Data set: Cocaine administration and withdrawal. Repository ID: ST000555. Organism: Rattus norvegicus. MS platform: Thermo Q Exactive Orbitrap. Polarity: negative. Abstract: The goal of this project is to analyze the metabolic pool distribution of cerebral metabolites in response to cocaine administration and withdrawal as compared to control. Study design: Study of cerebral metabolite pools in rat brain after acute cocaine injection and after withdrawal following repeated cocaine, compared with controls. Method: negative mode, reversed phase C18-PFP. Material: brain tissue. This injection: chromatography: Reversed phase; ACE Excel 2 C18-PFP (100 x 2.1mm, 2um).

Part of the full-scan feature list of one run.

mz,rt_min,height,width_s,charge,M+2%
664.1,2.91,5.7e3,3,-,-
452.2,2.91,5.7e3,2,-,-
870.9,2.91,5.4e3,4,-,-
154.1,2.91,5.2e3,3,-,-
839.0,2.91,3.1e4,2,1,-
181.0,2.91,3.0e4,2,-,-
474.3,2.91,2.9e4,4,-,-
302.2,2.91,1.5e4,2,-,-
905.1,2.91,1.3e4,2,1,-
641.1,2.91,1.1e4,3,-,-
634.2,2.91,1.0e4,2,-,-
940.2,2.91,8.7e3,2,-,-
578.0,2.91,8.6e3,3,-,-
938.7,2.91,8.0e3,2,-,-
862.0,2.91,7.4e3,2,1,-
851.9,2.91,5.9e3,3,-,-
593.1,2.91,5.7e3,2,-,-
243.3,2.91,5.7e3,5,-,-
907.2,2.91,5.6e3,2,-,-
540.3,2.91,5.5e3,3,-,-
748.7,2.92,4.1e4,2,1,-
922.6,2.92,2.9e4,2,1,14
933.8,2.92,1.2e4,2,-,-
479.2,2.92,1.2e4,2,-,-
573.1,2.92,1.0e4,2,-,-
860.0,2.92,1.0e4,3,-,-
959.0,2.92,1.0e4,3,1,-
729.1,2.92,9.5e3,2,-,-
371.1,2.92,8.9e3,4,-,-
805.2,2.92,8.2e3,4,-,-
319.0,2.92,7.5e3,2,-,-
781.2,2.92,7.3e3,4,-,-
499.9,2.92,7.1e3,3,-,-
956.0,2.92,6.5e3,3,-,-
615.0,2.92,6.1e3,3,-,-
494.1,2.92,5.7e3,3,-,-
504.2,2.92,5.3e3,3,-,-
587.2,2.92,5.1e3,3,-,-
446.0,2.93,3.9e4,2,1,6
581.1,2.93,2.9e4,2,1,-
